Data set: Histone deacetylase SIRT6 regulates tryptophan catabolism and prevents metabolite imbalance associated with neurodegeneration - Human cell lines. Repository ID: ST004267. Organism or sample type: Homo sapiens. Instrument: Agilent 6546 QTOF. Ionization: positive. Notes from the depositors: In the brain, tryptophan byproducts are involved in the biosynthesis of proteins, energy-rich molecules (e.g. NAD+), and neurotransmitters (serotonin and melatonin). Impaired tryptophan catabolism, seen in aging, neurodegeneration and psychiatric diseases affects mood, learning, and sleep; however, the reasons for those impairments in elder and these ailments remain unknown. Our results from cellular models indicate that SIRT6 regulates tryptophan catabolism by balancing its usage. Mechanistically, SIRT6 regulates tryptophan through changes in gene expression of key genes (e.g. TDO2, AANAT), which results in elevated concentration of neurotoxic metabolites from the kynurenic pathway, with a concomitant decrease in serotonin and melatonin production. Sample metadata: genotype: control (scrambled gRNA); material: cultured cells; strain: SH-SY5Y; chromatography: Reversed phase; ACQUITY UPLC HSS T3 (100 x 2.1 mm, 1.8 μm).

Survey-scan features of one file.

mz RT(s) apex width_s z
275.074 501 8.4e4 5 -
160.042 501 5.7e4 5 -
253.092 501 5.4e4 5 -
157.086 501 5.0e4 5 -
483.153 501 4.5e4 5 -
664.170 501 4.4e4 5 -
374.170 501 4.3e4 11 1
315.137 501 2.2e4 13 -
239.125 501 1.8e4 15 -
394.196 502 2.7e4 5 -
333.147 502 2.5e4 8 -
396.153 502 2.2e4 13 -
838.953 502 2.0e4 24 -
272.185 503 7.2e4 5 -
194.081 503 5.6e4 6 -
185.115 503 3.2e4 9 -
116.107 504 1.2e5 6 -
204.105 504 1.2e5 5 -
90.976 504 1.1e5 134 -
165.088 504 7.1e4 5 -
265.105 504 4.5e4 9 -
150.127 504 2.2e4 5 -
143.106 504 2.2e4 5 -
537.150 506 6.5e4 11 -
157.170 506 5.5e4 5 -
199.094 506 4.9e4 5 -
182.190 506 1.9e4 5 -
273.167 507 1.3e5 9 1
481.174 507 8.5e4 5 -
789.866 507 6.5e4 5 2
217.154 507 5.9e4 5 -
253.104 507 3.3e4 6 -
801.358 507 3.1e4 4 -
494.268 507 2.8e4 5 -
251.185 507 2.3e4 9 -
271.151 507 1.6e4 18 -
351.100 508 5.1e4 5 -
290.141 508 3.7e4 5 -
179.063 509 6.0e4 5 -
516.281 509 2.9e4 5 -
83.060 509 2.0e4 391 -
82.945 511 2.2e4 36 -
208.096 512 9.3e4 5 -
122.060 512 8.1e4 5 -
80.948 512 6.2e4 58 -
61.007 512 4.5e4 165 -
230.078 512 3.2e4 5 -
538.295 512 2.9e4 5 -
156.042 512 2.7e4 30 -
146.165 512 1.7e4 31 -
440.148 513 1.0e5 5 1
138.055 513 7.1e4 5 -
137.059 513 4.6e4 5 -
223.094 513 4.5e4 6 -
172.042 514 1.4e5 8 -
560.308 514 2.6e4 5 -
285.130 516 7.9e4 6 -
229.141 516 7.6e4 11 1
281.135 516 5.4e4 6 -
267.156 516 4.9e4 6 -
253.104 516 4.2e4 6 -
269.136 516 3.3e4 6 -
456.985 516 2.4e4 6 -
398.171 516 1.8e4 9 -
220.096 517 1.2e5 5 -
399.026 517 1.1e5 8 1
260.089 517 1.1e5 5 -
753.081 517 1.0e5 5 1
639.227 517 9.1e4 6 1
617.245 517 9.0e4 5 -
347.082 517 7.3e4 8 1
731.099 517 6.9e4 5 -
393.018 517 5.7e4 5 -
238.035 517 4.7e4 6 -
246.021 517 4.2e4 5 2
417.037 517 3.9e4 6 -
311.145 517 3.6e4 9 -
230.046 517 3.4e4 5 -
775.064 517 2.6e4 5 -
247.021 517 2.2e4 5 -
457.988 517 2.0e4 5 -
257.147 517 1.9e4 8 -
914.968 517 1.8e4 5 -
267.120 518 4.1e4 6 -
241.104 518 3.7e4 5 -
224.125 518 3.7e4 8 -
374.113 518 2.4e4 5 -
339.177 518 1.8e4 15 -
683.216 519 1.3e5 5 1
661.234 519 8.9e4 5 1
751.135 519 3.4e4 6 1
729.152 519 2.5e4 5 -
160.042 521 7.8e4 8 -
357.087 521 5.8e4 4 -
210.112 521 5.0e4 5 -
232.094 521 3.8e4 4 -
474.189 521 3.4e4 5 -
454.163 521 3.4e4 5 -
353.380 521 3.4e4 6 -
369.224 521 3.1e4 11 -
216.548 521 2.6e4 6 -
913.021 521 2.5e4 6 1
419.061 521 2.2e4 6 -
397.079 522 9.8e4 8 1
329.152 522 7.2e4 9 1
384.235 522 5.4e4 4 -
749.187 522 4.7e4 6 1
132.076 522 3.5e4 108 -
362.253 522 2.4e4 5 -
771.169 522 2.3e4 5 -
130.122 523 3.6e4 5 -
255.120 523 3.1e4 8 -
207.099 523 2.6e4 8 -
205.083 523 2.6e4 5 -
351.136 523 2.2e4 8 -
183.101 523 1.8e4 9 -
455.038 523 1.7e4 5 -
410.137 524 6.8e4 6 1
253.104 524 4.8e4 6 -
274.201 526 8.9e4 9 1
193.083 526 6.4e4 5 -
267.156 526 5.8e4 6 -
171.101 526 3.6e4 11 -
188.128 526 2.7e4 10 -
142.122 527 3.7e4 5 -
805.880 527 2.6e4 30 -
251.125 528 2.2e4 13 -
299.109 529 8.2e4 8 1
862.892 529 2.3e4 29 -
353.047 531 3.2e4 6 -
900.278 531 1.8e4 33 -
274.146 531 1.7e4 10 -
174.185 532 9.3e4 5 -
508.117 532 4.6e4 4 -
305.154 532 2.2e4 5 -
375.029 532 1.8e4 5 -
267.120 533 4.7e4 5 -
273.167 533 3.1e4 10 -
149.045 534 9.8e4 5 -
239.089 534 8.7e4 6 -
274.201 534 3.7e4 5 -
941.611 534 2.1e4 33 -
304.157 536 6.8e4 5 -
941.291 536 3.2e4 30 -
900.453 536 3.0e4 34 -
900.714 536 1.7e4 31 -
223.094 537 6.4e4 5 -
262.237 537 4.8e4 5 -
206.190 537 3.4e4 5 -
900.497 537 2.9e4 29 -
900.366 537 2.9e4 30 1
900.410 537 2.8e4 29 -
985.971 537 2.8e4 28 1
900.670 537 2.2e4 30 -
863.102 537 1.8e4 31 -
987.066 537 1.7e4 41 -
290.141 538 6.9e4 6 -
158.961 538 5.1e4 190 -
941.246 538 3.6e4 26 -
900.323 538 2.2e4 28 -
941.154 538 2.0e4 30 -
208.190 540 1.2e5 6 -
243.087 540 8.7e4 5 -
215.097 540 7.9e4 8 2
101.096 540 7.0e4 5 -
986.210 540 3.4e4 28 1
941.520 540 3.1e4 29 1
57.069 540 2.4e4 6 -
837.874 540 1.8e4 28 -
429.187 540 1.7e4 8 -
513.146 541 1.0e5 5 -
176.070 541 6.2e4 5 -
234.206 541 6.2e4 5 -
941.429 541 3.4e4 34 1
986.019 541 3.1e4 29 -
986.305 541 2.7e4 31 -
863.018 541 2.5e4 25 -
862.934 541 1.9e4 35 -
448.210 541 1.7e4 10 -
986.162 542 3.6e4 33 1
986.067 542 3.4e4 30 -
900.540 542 3.0e4 30 -
941.200 542 2.7e4 29 1
986.353 542 2.5e4 29 1
279.120 542 2.3e4 25 -
942.290 542 2.1e4 28 1
862.977 542 2.1e4 30 -
863.060 542 2.1e4 26 -
985.924 542 2.0e4 38 3
171.101 543 8.0e4 5 -
211.094 543 3.6e4 6 -
900.628 543 2.6e4 30 -
219.137 543 2.4e4 6 -
986.400 543 2.0e4 33 1
257.136 545 7.7e4 9 -
986.115 545 4.2e4 28 1
941.474 545 4.0e4 35 -
941.565 545 2.6e4 24 -
277.140 545 1.9e4 5 -
592.330 546 1.0e5 6 1
